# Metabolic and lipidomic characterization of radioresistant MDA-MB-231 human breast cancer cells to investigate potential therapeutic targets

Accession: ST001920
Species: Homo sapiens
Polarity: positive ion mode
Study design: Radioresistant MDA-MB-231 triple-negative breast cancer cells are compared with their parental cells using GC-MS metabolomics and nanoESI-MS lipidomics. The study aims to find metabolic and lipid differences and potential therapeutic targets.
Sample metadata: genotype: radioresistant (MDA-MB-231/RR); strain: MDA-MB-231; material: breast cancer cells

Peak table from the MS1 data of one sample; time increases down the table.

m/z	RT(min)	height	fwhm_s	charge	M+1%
598.0	0.22	1.4e4	1	-	-
614.9	0.22	2.4e4	11	1	63
706.7	0.22	2.0e4	1	-	-
628.0	0.22	2.0e4	5	-	-
747.3	0.22	1.6e4	2	-	-
613.8	0.22	1.6e4	2	-	-
986.6	0.22	1.6e4	1	-	-
813.8	0.22	1.5e4	1	-	-
522.6	0.22	1.4e4	2	-	-
956.9	0.22	1.4e4	1	-	-
920.1	0.22	1.2e4	1	-	-
680.6	0.22	1.2e4	4	-	-
593.3	0.22	2.5e4	5	-	-
834.5	0.22	2.0e4	6	1	81
813.2	0.22	1.9e4	4	-	-
1014.9	0.22	1.8e4	2	-	-
794.6	0.22	1.7e4	6	-	-
827.4	0.22	1.6e4	6	-	-
1071.6	0.22	1.6e4	3	-	-
829.3	0.22	1.6e4	1	-	-
752.4	0.22	1.5e4	4	-	-
1041.6	0.22	1.4e4	3	-	-
792.9	0.22	1.4e4	0	-	-
1069.2	0.22	1.4e4	1	-	-
1087.4	0.22	1.4e4	1	-	-
616.8	0.22	1.4e4	1	-	-
551.3	0.22	1.3e4	1	-	-
596.0	0.23	2.4e4	10	-	-
799.5	0.23	2.2e4	7	-	-
641.0	0.23	2.2e4	7	-	-
707.8	0.23	1.7e4	6	-	-
837.5	0.23	1.4e4	1	-	-
702.8	0.23	1.3e4	5	-	-
798.6	0.23	2.4e4	10	-	-
1037.0	0.23	2.2e4	4	-	-
607.3	0.23	2.0e4	11	-	-
825.3	0.23	1.9e4	2	-	-
783.6	0.23	1.6e4	1	-	-
641.6	0.23	1.6e4	3	-	-
783.2	0.23	1.5e4	2	-	-
